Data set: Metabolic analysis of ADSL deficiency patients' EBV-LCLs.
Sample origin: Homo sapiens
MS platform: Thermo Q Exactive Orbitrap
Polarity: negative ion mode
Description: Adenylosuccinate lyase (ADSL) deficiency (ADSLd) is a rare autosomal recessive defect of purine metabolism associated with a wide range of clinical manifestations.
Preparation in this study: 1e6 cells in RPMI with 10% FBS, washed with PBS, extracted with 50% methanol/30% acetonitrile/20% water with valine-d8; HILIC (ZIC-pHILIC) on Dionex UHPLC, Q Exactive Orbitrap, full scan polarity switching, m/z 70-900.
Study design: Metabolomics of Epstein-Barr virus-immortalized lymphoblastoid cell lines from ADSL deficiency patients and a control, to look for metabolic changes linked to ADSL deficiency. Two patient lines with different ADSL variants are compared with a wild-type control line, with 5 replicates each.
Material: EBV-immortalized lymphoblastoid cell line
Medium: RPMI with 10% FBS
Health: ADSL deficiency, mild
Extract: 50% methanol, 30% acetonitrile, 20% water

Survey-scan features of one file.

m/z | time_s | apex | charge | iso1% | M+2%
178.940 | 738 | 7.0e5 | - | - | -
254.914 | 739 | 7.1e6 | - | - | -
96.966 | 739 | 1.5e6 | - | - | -
236.903 | 739 | 1.3e6 | - | - | -
96.960 | 740 | 1.2e6 | - | - | -
152.927 | 742 | 7.7e5 | - | - | -
96.973 | 743 | 1.4e6 | 1 | 8 | -
84.009 | 743 | 1.2e6 | - | - | -
168.991 | 744 | 2.9e6 | 1 | 4 | -
198.918 | 744 | 1.0e6 | - | - | -
266.968 | 744 | 9.9e5 | - | - | -
314.881 | 744 | 8.4e5 | - | - | -
100.986 | 745 | 1.6e6 | - | - | -
118.952 | 747 | 1.5e6 | - | - | -
93.035 | 748 | 3.7e6 | - | - | -
101.061 | 748 | 2.5e6 | - | - | -
143.108 | 748 | 1.2e6 | - | - | -
194.937 | 748 | 1.0e6 | - | - | -
78.959 | 749 | 1.3e7 | - | - | -
289.033 | 749 | 7.2e5 | - | - | -
282.021 | 749 | 6.9e5 | 2 | 22 | -
565.049 | 750 | 9.2e6 | 1 | 17 | 5
133.014 | 754 | 2.7e6 | - | - | -
96.979 | 754 | 7.9e5 | - | - | -
96.961 | 758 | 2.6e6 | - | - | -
96.973 | 758 | 8.3e5 | - | - | -
362.051 | 759 | 1.2e6 | 1 | 12 | -
78.959 | 760 | 8.3e6 | - | - | -
87.045 | 762 | 1.5e6 | 1 | 7 | -
89.025 | 762 | 1.0e6 | - | - | -
93.035 | 764 | 3.6e6 | - | - | -
84.009 | 764 | 1.2e6 | - | - | -
168.981 | 765 | 2.7e6 | 1 | 4 | 4
373.101 | 767 | 2.6e6 | 1 | 14 | 3
101.061 | 767 | 2.5e6 | - | - | -
96.961 | 768 | 5.7e6 | - | - | -
194.937 | 769 | 1.9e6 | - | - | -
402.995 | 770 | 2.8e6 | 1 | 10 | 3
197.895 | 770 | 8.0e5 | 1 | 15 | -
100.986 | 772 | 2.2e6 | - | - | -
196.895 | 774 | 6.9e6 | - | - | -
200.986 | 774 | 2.6e6 | 1 | 8 | 5
184.986 | 775 | 1.7e6 | 1 | 3 | -
89.025 | 775 | 1.0e6 | - | - | -
96.970 | 778 | 4.6e7 | - | - | -
170.997 | 778 | 6.8e5 | - | - | -
138.020 | 781 | 8.8e5 | - | - | -
100.986 | 782 | 2.2e6 | - | - | -
133.014 | 783 | 1.3e6 | - | - | -
505.989 | 784 | 6.8e6 | 1 | 11 | 3
138.971 | 784 | 1.6e6 | - | - | -
96.960 | 786 | 2.8e6 | - | - | -
115.077 | 786 | 1.9e6 | - | - | -
121.030 | 786 | 9.2e5 | - | - | -
527.956 | 786 | 6.7e5 | 1 | 27 | 16
371.539 | 789 | 7.1e5 | 2 | 27 | -
90.971 | 791 | 1.5e6 | - | - | -
402.011 | 791 | 6.8e5 | 1 | 13 | -
100.986 | 792 | 2.3e6 | - | - | -
96.960 | 793 | 5.3e6 | - | - | -
111.009 | 793 | 7.9e5 | 1 | 7 | -
173.009 | 796 | 1.2e7 | 1 | 6 | 1
85.030 | 796 | 1.1e6 | - | - | -
96.960 | 797 | 4.9e6 | - | - | -
129.019 | 797 | 4.7e6 | 1 | 6 | -
78.959 | 797 | 1.4e6 | - | - | -
89.025 | 798 | 9.3e5 | - | - | -
115.077 | 800 | 1.6e6 | - | - | -
78.959 | 801 | 1.4e6 | - | - | -
89.025 | 807 | 9.2e5 | - | - | -
138.020 | 811 | 8.0e5 | - | - | -
133.014 | 812 | 1.2e6 | - | - | -
78.959 | 819 | 9.4e5 | - | - | -
115.077 | 820 | 1.7e6 | - | - | -
116.929 | 820 | 6.6e5 | - | - | -
191.020 | 821 | 2.2e7 | 1 | 7 | 1
111.009 | 822 | 8.7e5 | - | - | -
90.971 | 828 | 1.7e6 | - | - | -
482.962 | 828 | 1.1e6 | 1 | 13 | 4
89.025 | 828 | 9.3e5 | - | - | -
143.108 | 831 | 1.1e6 | - | - | -
230.530 | 833 | 8.0e5 | 2 | 16 | -
78.959 | 833 | 7.3e5 | - | - | -
96.970 | 835 | 9.3e6 | - | - | -
96.970 | 840 | 8.5e6 | - | - | -
87.045 | 847 | 1.4e6 | - | - | -
94.981 | 851 | 5.9e6 | - | - | -
93.035 | 856 | 3.3e6 | - | - | -
100.986 | 858 | 2.7e6 | - | - | -
96.970 | 872 | 6.1e6 | - | - | -
94.981 | 881 | 6.0e6 | - | - | -
101.061 | 881 | 2.2e6 | - | - | -
89.025 | 881 | 9.2e5 | - | - | -
96.970 | 883 | 6.7e6 | - | - | -
194.906 | 883 | 5.0e6 | - | - | -
116.929 | 883 | 3.5e6 | - | - | -
100.986 | 883 | 3.1e6 | - | - | -
195.906 | 883 | 7.8e5 | 1 | 8 | -
320.063 | 890 | 8.6e5 | 1 | 11 | -
94.981 | 897 | 5.9e6 | - | - | -
102.056 | 897 | 7.0e5 | - | - | -
96.970 | 905 | 4.5e6 | - | - | -
94.981 | 909 | 5.9e6 | 1 | 1 | 3
89.025 | 916 | 8.9e5 | - | - | -
143.108 | 922 | 1.0e6 | - | - | -
115.077 | 926 | 1.7e6 | - | - | -
84.009 | 927 | 9.4e5 | - | - | -
96.970 | 937 | 3.8e6 | - | - | -
94.981 | 940 | 6.1e6 | - | - | -
89.025 | 944 | 9.5e5 | - | - | -
90.971 | 945 | 2.2e6 | - | - | -
96.970 | 946 | 3.6e6 | - | - | -
100.986 | 946 | 2.9e6 | - | - | -
173.104 | 948 | 4.1e6 | 1 | 6 | -
172.958 | 948 | 1.3e6 | - | - | -
94.981 | 949 | 5.7e6 | - | - | -
115.077 | 960 | 1.6e6 | - | - | -
93.035 | 962 | 3.2e6 | - | - | -
89.025 | 963 | 8.9e5 | - | - | -
94.981 | 964 | 5.7e6 | - | - | -
100.986 | 964 | 3.0e6 | - | - | -
96.970 | 973 | 3.1e6 | - | - | -
89.025 | 973 | 9.3e5 | - | - | -
100.986 | 977 | 3.0e6 | - | - | -
144.976 | 978 | 7.5e5 | - | - | -
96.970 | 982 | 3.0e6 | - | - | -
94.981 | 983 | 5.6e6 | - | - | -
89.025 | 986 | 8.8e5 | - | - | -
100.986 | 988 | 3.2e6 | - | - | -
90.971 | 998 | 2.3e6 | - | - | -
115.077 | 1006 | 1.6e6 | - | - | -
89.025 | 1006 | 9.2e5 | - | - | -
94.993 | 1013 | 6.6e5 | - | - | -
100.986 | 1018 | 3.4e6 | - | - | -
90.971 | 1023 | 2.4e6 | - | - | -
115.077 | 1023 | 1.5e6 | - | - | -
101.061 | 1028 | 2.1e6 | - | - | -
89.025 | 1028 | 9.4e5 | - | - | -
100.986 | 1029 | 4.4e6 | - | - | -
96.970 | 1029 | 2.7e6 | - | - | -
123.947 | 1029 | 9.0e5 | - | - | -
84.009 | 1030 | 8.9e5 | - | - | -
94.993 | 1030 | 6.8e5 | - | - | -
90.971 | 1032 | 2.7e6 | - | - | -
115.077 | 1035 | 1.5e6 | - | - | -
96.970 | 1042 | 2.3e6 | - | - | -
115.077 | 1044 | 1.5e6 | - | - | -
94.981 | 1047 | 5.2e6 | - | - | -
100.986 | 1047 | 4.8e6 | - | - | -
96.970 | 1048 | 2.4e6 | - | - | -
89.025 | 1048 | 9.0e5 | - | - | -
90.971 | 1053 | 2.5e6 | - | - | -
101.061 | 1054 | 2.1e6 | - | - | -
94.993 | 1054 | 6.9e5 | - | - | -
156.943 | 1054 | 6.7e5 | - | - | -
100.986 | 1056 | 5.1e6 | - | - | -
94.993 | 1058 | 7.8e5 | - | - | -
100.986 | 1061 | 5.7e6 | - | - | -
115.077 | 1063 | 1.6e6 | - | - | -
96.970 | 1065 | 2.2e6 | - | - | -
101.061 | 1065 | 2.1e6 | - | - | -
100.986 | 1067 | 1.4e7 | - | - | -
140.978 | 1068 | 1.2e6 | - | - | -
101.061 | 1070 | 2.2e6 | - | - | -
156.943 | 1071 | 1.2e6 | - | - | -
101.061 | 1076 | 2.1e6 | - | - | -
89.025 | 1076 | 1.1e6 | 1 | 6 | -
91.022 | 1077 | 1.8e6 | - | - | -
222.915 | 1077 | 8.2e5 | - | - | -
96.988 | 1081 | 2.6e6 | - | - | -
250.940 | 1084 | 7.7e5 | - | - | -
144.975 | 1085 | 1.7e7 | 1 | 2 | 2
484.851 | 1085 | 3.7e6 | 1 | 9 | 5
718.762 | 1085 | 1.3e6 | 1 | 15 | -
84.991 | 1085 | 1.2e6 | - | - | -
462.869 | 1085 | 6.9e5 | - | - | -
590.816 | 1085 | 6.5e5 | - | - | -
162.960 | 1086 | 8.6e7 | 1 | 1 | 1
228.932 | 1086 | 7.1e7 | 1 | 3 | 1
100.986 | 1086 | 6.7e7 | 1 | 1 | 1
400.868 | 1086 | 3.4e7 | 1 | 5 | 2
184.968 | 1086 | 3.3e7 | 1 | 2 | 2
334.897 | 1086 | 3.3e7 | 1 | 4 | 2
188.939 | 1086 | 3.1e7 | 1 | 2 | 1
294.904 | 1086 | 3.0e7 | 1 | 4 | 2
166.957 | 1086 | 2.7e7 | 1 | 2 | 1
206.950 | 1086 | 1.5e7 | 1 | 2 | 2
268.925 | 1086 | 1.3e7 | 1 | 3 | 2
312.915 | 1086 | 1.0e7 | 1 | 5 | -
440.861 | 1086 | 1.0e7 | 1 | 6 | 3
347.886 | 1086 | 8.9e6 | 1 | 6 | -
506.833 | 1086 | 7.9e6 | 1 | 6 | 3
272.922 | 1086 | 7.8e6 | 1 | 4 | 2
367.883 | 1086 | 7.1e6 | 1 | 5 | -
80.012 | 1086 | 7.0e6 | 1 | 3 | -
612.798 | 1086 | 6.2e6 | 1 | 7 | 4
546.826 | 1086 | 3.5e6 | 1 | 7 | 5
190.955 | 1086 | 2.6e6 | - | - | -
824.727 | 1086 | 2.6e6 | 1 | 14 | 8
378.887 | 1086 | 2.3e6 | 1 | 5 | -
356.905 | 1086 | 1.9e6 | 1 | 4 | -
256.927 | 1086 | 1.9e6 | - | - | -
246.943 | 1086 | 1.3e6 | - | - | -
440.886 | 1086 | 1.3e6 | - | - | -
296.919 | 1086 | 1.2e6 | - | - | -
389.878 | 1086 | 9.5e5 | - | - | -
362.892 | 1086 | 9.3e5 | - | - | -
124.002 | 1086 | 9.3e5 | - | - | -
348.388 | 1086 | 9.1e5 | 2 | 58 | -
204.971 | 1086 | 9.1e5 | - | - | -
187.955 | 1086 | 8.5e5 | - | - | -
559.815 | 1086 | 7.5e5 | - | - | -
401.370 | 1086 | 7.5e5 | - | - | -
652.790 | 1086 | 7.0e5 | - | - | -
270.943 | 1086 | 6.9e5 | - | - | -
122.968 | 1087 | 2.2e7 | 1 | 1 | -
140.978 | 1087 | 1.0e7 | - | - | -
96.988 | 1087 | 3.1e6 | - | - | -
202.953 | 1087 | 2.4e6 | - | - | -
171.960 | 1087 | 1.2e6 | - | - | -
314.900 | 1087 | 9.9e5 | - | - | -
116.960 | 1087 | 8.9e5 | - | - | -
277.925 | 1087 | 8.4e5 | - | - | -
150.962 | 1087 | 8.3e5 | - | - | -
408.856 | 1089 | 1.2e6 | 1 | 18 | -
168.973 | 1089 | 1.0e6 | - | - | -
100.986 | 1090 | 6.3e7 | - | - | -
456.835 | 1091 | 1.6e6 | - | - | -
355.873 | 1091 | 1.5e6 | 1 | 8 | -
562.800 | 1091 | 7.5e5 | - | - | -
116.960 | 1092 | 4.2e6 | - | - | -
139.976 | 1092 | 1.9e6 | - | - | -
522.807 | 1092 | 1.4e6 | - | - | -
628.772 | 1092 | 9.8e5 | - | - | -
500.826 | 1092 | 8.9e5 | - | - | -
375.870 | 1092 | 8.3e5 | - | - | -
350.871 | 1094 | 4.5e6 | 1 | 4 | 7
416.843 | 1094 | 4.1e6 | 1 | 6 | 6
310.878 | 1095 | 6.5e6 | 1 | 4 | 6
288.896 | 1095 | 1.8e6 | - | - | -
72.970 | 1095 | 9.8e5 | - | - | -
244.906 | 1096 | 1.0e7 | 1 | 3 | 7
178.934 | 1096 | 7.9e6 | 1 | 2 | 7
432.816 | 1096 | 1.4e6 | 1 | 7 | 14
204.913 | 1097 | 1.4e7 | 1 | 3 | 7
366.844 | 1097 | 1.7e6 | - | - | -
222.924 | 1097 | 7.0e5 | - | - | -
138.942 | 1099 | 4.6e6 | 1 | 1 | 7
326.852 | 1099 | 2.8e6 | 1 | 5 | 15
118.958 | 1099 | 1.1e6 | - | - | -
448.790 | 1099 | 7.1e5 | - | - | -
182.931 | 1100 | 7.6e6 | 1 | 2 | 8
260.880 | 1100 | 5.0e6 | 1 | 3 | 14
304.870 | 1100 | 1.4e6 | - | - | -
87.045 | 1100 | 1.2e6 | 1 | 8 | -
382.819 | 1100 | 9.0e5 | - | - | -
200.942 | 1101 | 5.0e6 | 1 | 3 | 7
72.970 | 1101 | 2.6e6 | - | - | -
156.952 | 1101 | 1.3e6 | - | - | -
220.887 | 1103 | 1.1e7 | 1 | 3 | 14
342.826 | 1103 | 1.7e6 | 1 | 4 | 18
194.908 | 1103 | 1.1e6 | - | - | -
282.888 | 1103 | 8.0e5 | - | - | -
138.020 | 1103 | 6.9e5 | - | - | -
276.854 | 1104 | 2.5e6 | - | - | -
320.844 | 1104 | 1.8e6 | - | - | -
80.012 | 1104 | 1.4e6 | - | - | -
358.800 | 1104 | 9.4e5 | - | - | -
141.974 | 1104 | 8.1e5 | - | - | -
116.960 | 1105 | 2.5e7 | 1 | 1 | 8
160.949 | 1105 | 1.4e7 | 1 | 2 | 8
139.976 | 1105 | 1.0e7 | - | - | -
95.986 | 1105 | 7.4e6 | - | - | -
236.861 | 1105 | 5.9e6 | 1 | 2 | 22
198.905 | 1105 | 5.6e6 | 1 | 2 | 15
72.970 | 1105 | 2.9e6 | - | - | -
84.009 | 1105 | 7.8e5 | - | - | -
154.916 | 1106 | 2.0e6 | - | - | -
216.916 | 1106 | 1.6e6 | - | - | -
260.906 | 1106 | 1.0e6 | 1 | 5 | 17
336.818 | 1106 | 1.0e6 | - | - | -
298.862 | 1106 | 8.9e5 | - | - | -
172.917 | 1108 | 1.0e6 | - | - | -
94.993 | 1111 | 7.0e5 | - | - | -
101.061 | 1113 | 2.2e6 | - | - | -
115.077 | 1113 | 1.6e6 | - | - | -
87.045 | 1113 | 1.3e6 | - | - | -
96.970 | 1118 | 1.6e6 | - | - | -
100.986 | 1119 | 9.2e6 | - | - | -
116.929 | 1123 | 6.7e5 | - | - | -
96.970 | 1124 | 1.6e6 | - | - | -
90.971 | 1125 | 2.3e6 | - | - | -
162.960 | 1127 | 1.2e6 | - | - | -
80.012 | 1127 | 7.0e5 | - | - | -
94.993 | 1129 | 9.5e5 | - | - | -
115.077 | 1131 | 1.5e6 | - | - | -
90.971 | 1132 | 2.4e6 | - | - | -
116.929 | 1138 | 9.1e5 | - | - | -
91.022 | 1143 | 1.7e6 | - | - | -
90.972 | 1147 | 2.4e6 | - | - | -
94.993 | 1147 | 1.0e6 | - | - | -
94.981 | 1150 | 4.8e6 | - | - | -
90.971 | 1157 | 2.7e6 | - | - | -
156.943 | 1157 | 7.4e5 | - | - | -
96.970 | 1161 | 1.5e6 | - | - | -
94.993 | 1161 | 1.1e6 | - | - | -
101.061 | 1169 | 2.1e6 | - | - | -
94.993 | 1169 | 1.1e6 | - | - | -
89.025 | 1169 | 9.1e5 | - | - | -
94.981 | 1174 | 4.7e6 | - | - | -
115.077 | 1174 | 1.5e6 | - | - | -
94.981 | 1179 | 4.6e6 | - | - | -
100.986 | 1179 | 4.5e6 | - | - | -
96.970 | 1179 | 1.6e6 | - | - | -
94.993 | 1180 | 1.2e6 | - | - | -
194.906 | 1183 | 1.3e6 | - | - | -
116.929 | 1183 | 1.2e6 | - | - | -
100.986 | 1189 | 4.3e6 | - | - | -
89.025 | 1189 | 9.2e5 | - | - | -
115.077 | 1196 | 1.5e6 | - | - | -
94.993 | 1197 | 1.3e6 | - | - | -
90.971 | 1198 | 2.8e6 | - | - | -
89.025 | 1199 | 9.3e5 | - | - | -
96.970 | 1201 | 1.5e6 | - | - | -
156.943 | 1203 | 6.8e5 | - | - | -
116.929 | 1205 | 1.1e6 | - | - | -
94.981 | 1207 | 4.4e6 | - | - | -
96.970 | 1212 | 1.5e6 | - | - | -
90.971 | 1213 | 2.9e6 | - | - | -
94.993 | 1213 | 1.3e6 | - | - | -
115.077 | 1217 | 1.5e6 | - | - | -
100.986 | 1222 | 3.7e6 | - | - | -
94.981 | 1227 | 4.5e6 | - | - | -
90.971 | 1227 | 2.8e6 | - | - | -
94.993 | 1230 | 1.4e6 | - | - | -
96.970 | 1231 | 1.5e6 | - | - | -
96.970 | 1236 | 1.3e6 | - | - | -
89.025 | 1242 | 9.8e5 | - | - | -
169.098 | 1244 | 1.1e6 | 1 | 8 | -
89.025 | 1248 | 9.1e5 | - | - | -
100.986 | 1252 | 3.3e6 | - | - | -
89.025 | 1266 | 9.1e5 | - | - | -
94.981 | 1267 | 5.0e6 | - | - | -
194.906 | 1272 | 1.2e6 | - | - | -
116.929 | 1272 | 1.1e6 | - | - | -
94.993 | 1277 | 7.8e5 | - | - | -
105.936 | 1280 | 6.6e5 | - | - | -
143.108 | 1285 | 9.5e5 | - | - | -
94.993 | 1287 | 6.9e5 | - | - | -
105.936 | 1296 | 8.6e5 | - | - | -
116.929 | 1316 | 6.7e5 | - | - | -
91.022 | 1317 | 1.9e6 | - | - | -
89.025 | 1317 | 8.4e5 | - | - | -
105.936 | 1350 | 9.6e5 | - | - | -
94.981 | 1367 | 4.6e6 | - | - | -
105.936 | 1370 | 8.3e5 | - | - | -
94.981 | 1372 | 4.7e6 | - | - | -
89.025 | 1399 | 7.4e5 | - | - | -
115.077 | 1407 | 1.8e6 | - | - | -
84.009 | 1410 | 9.1e5 | - | - | -
89.025 | 1411 | 7.0e5 | - | - | -
93.035 | 1415 | 3.7e6 | - | - | -
115.077 | 1428 | 1.9e6 | - | - | -
121.030 | 1429 | 9.0e5 | - | - | -
89.025 | 1433 | 7.0e5 | - | - | -
89.025 | 1445 | 6.9e5 | - | - | -
94.981 | 1449 | 4.5e6 | - | - | -
105.936 | 1487 | 7.6e5 | - | - | -
